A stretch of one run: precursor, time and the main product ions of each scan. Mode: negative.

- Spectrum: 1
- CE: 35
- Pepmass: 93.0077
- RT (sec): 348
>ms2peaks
50.767;87
65.779;100
72.808;95
77.275;89

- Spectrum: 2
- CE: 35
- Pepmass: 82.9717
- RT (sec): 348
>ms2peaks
53.097;100
54.856;95
58.784;96
63.176;95
67.784;83
72.054;82

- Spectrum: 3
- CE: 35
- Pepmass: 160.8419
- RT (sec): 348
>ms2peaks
61.961;38
62.972;41
71.079;40
80.068;42
104.986;44
160.842;100

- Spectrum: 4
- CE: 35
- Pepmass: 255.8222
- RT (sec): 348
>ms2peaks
61.988;27
72.012;6
94.105;7
119.947;6
149.985;7
149.999;8
150.026;6
185.941;5
219.845;100
230.893;6

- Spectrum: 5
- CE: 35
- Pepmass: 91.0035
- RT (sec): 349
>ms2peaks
50.745;90
59.095;97
61.429;87
76.401;100
81.660;94

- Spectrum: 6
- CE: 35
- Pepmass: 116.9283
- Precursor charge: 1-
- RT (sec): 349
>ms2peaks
64.054;5
73.029;19
92.039;5
99.926;100
116.928;78

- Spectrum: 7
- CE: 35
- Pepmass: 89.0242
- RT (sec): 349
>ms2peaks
51.676;21
52.689;23
55.388;20
64.365;28
69.106;23
78.080;25
89.024;100

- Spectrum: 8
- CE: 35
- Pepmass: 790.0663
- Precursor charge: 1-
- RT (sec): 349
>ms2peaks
144.814;9
280.860;10
511.937;16
529.945;11
558.828;9
614.003;21
632.018;11
710.104;9
772.052;14
790.065;100

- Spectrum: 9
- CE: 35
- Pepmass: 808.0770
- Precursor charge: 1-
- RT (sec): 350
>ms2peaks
61.988;9
280.859;8
334.906;7
461.014;7
511.933;7
529.945;10
614.002;19
632.014;10
772.055;10
790.066;100

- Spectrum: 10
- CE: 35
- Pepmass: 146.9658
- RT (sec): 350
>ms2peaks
61.988;100

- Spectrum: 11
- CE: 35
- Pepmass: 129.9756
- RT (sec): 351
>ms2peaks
61.988;100

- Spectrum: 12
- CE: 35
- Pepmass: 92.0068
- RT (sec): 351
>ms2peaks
50.718;88
51.973;89
65.116;77
65.962;94
68.639;100
72.004;93
82.658;84

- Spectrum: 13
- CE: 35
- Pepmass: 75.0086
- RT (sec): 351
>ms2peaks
55.342;20
55.400;17
68.179;16
68.572;17
70.424;17
75.008;100

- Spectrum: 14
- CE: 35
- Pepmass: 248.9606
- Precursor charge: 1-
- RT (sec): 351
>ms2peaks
60.072;7
81.115;8
92.920;15
107.052;8
112.985;100
122.850;9
136.909;9
136.983;8

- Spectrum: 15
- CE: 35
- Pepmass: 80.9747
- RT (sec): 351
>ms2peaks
54.811;84
61.467;100
63.329;87
63.695;86

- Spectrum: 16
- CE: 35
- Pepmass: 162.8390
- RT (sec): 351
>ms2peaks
61.988;63
118.992;35
123.114;29
129.844;37
162.839;100

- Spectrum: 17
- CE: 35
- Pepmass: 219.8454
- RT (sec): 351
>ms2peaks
52.973;76
112.033;93
124.854;98
184.119;87
187.205;100

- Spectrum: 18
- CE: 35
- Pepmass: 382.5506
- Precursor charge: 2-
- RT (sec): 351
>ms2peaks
78.959;100
96.228;11
112.552;11
134.047;49
174.979;11
255.114;12
273.930;12
339.079;14
617.210;11
617.977;11

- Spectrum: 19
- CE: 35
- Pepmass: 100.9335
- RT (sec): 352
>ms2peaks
51.100;96
51.191;100
57.204;87
57.875;84
59.047;87
59.146;93
59.208;94
65.202;96

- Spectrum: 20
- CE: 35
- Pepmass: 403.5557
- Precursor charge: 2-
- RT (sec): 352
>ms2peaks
78.959;100
134.046;30
171.333;18
173.556;58
223.949;18
261.890;21
289.885;17
316.890;17
369.752;16
523.925;18

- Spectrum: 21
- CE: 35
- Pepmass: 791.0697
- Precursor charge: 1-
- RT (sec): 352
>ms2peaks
120.902;85
133.950;90
149.981;93
149.988;96
150.016;99
219.872;91
277.979;100
347.832;82
640.602;92
727.385;93

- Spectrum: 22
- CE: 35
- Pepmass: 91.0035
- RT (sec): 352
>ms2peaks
53.266;96
57.774;95
59.680;100
68.264;88
71.026;97
87.111;100
89.415;93

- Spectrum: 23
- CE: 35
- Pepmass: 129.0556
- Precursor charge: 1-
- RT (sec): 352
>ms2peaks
56.932;56
60.986;62
61.988;100
81.897;55
98.939;67
123.970;64

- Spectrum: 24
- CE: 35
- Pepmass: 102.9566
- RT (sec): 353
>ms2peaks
50.577;94
51.319;86
52.822;81
75.820;100
83.768;93
86.234;95
90.869;99

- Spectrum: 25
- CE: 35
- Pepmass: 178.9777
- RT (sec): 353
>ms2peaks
50.714;18
53.527;19
59.399;16
66.304;21
67.248;17
70.509;17
90.998;78
91.589;17
118.727;18
134.987;100

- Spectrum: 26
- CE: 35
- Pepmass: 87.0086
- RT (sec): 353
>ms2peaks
51.107;79
53.263;80
53.797;77
55.444;74
68.995;75
70.117;76
75.311;80
87.008;100

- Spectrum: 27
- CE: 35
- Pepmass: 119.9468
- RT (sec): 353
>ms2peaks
53.241;7
56.278;6
56.817;7
61.988;100
72.474;10
91.051;6
101.588;7
108.709;7
113.025;8
113.562;6

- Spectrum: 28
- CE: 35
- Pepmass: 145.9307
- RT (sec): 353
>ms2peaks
61.988;100
68.979;20
76.079;19
83.033;19
94.012;19
101.933;20
121.979;17
141.089;20

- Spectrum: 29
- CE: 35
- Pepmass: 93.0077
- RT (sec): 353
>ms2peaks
61.388;90
63.043;89
65.084;100
69.156;93
75.028;83

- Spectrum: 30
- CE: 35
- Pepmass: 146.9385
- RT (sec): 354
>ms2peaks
61.988;100

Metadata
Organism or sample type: Vibrio cholerae
MS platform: Thermo Fusion Orbitrap
Strain: N16961 background
Method: rp neg
Material: bacterial cells
Run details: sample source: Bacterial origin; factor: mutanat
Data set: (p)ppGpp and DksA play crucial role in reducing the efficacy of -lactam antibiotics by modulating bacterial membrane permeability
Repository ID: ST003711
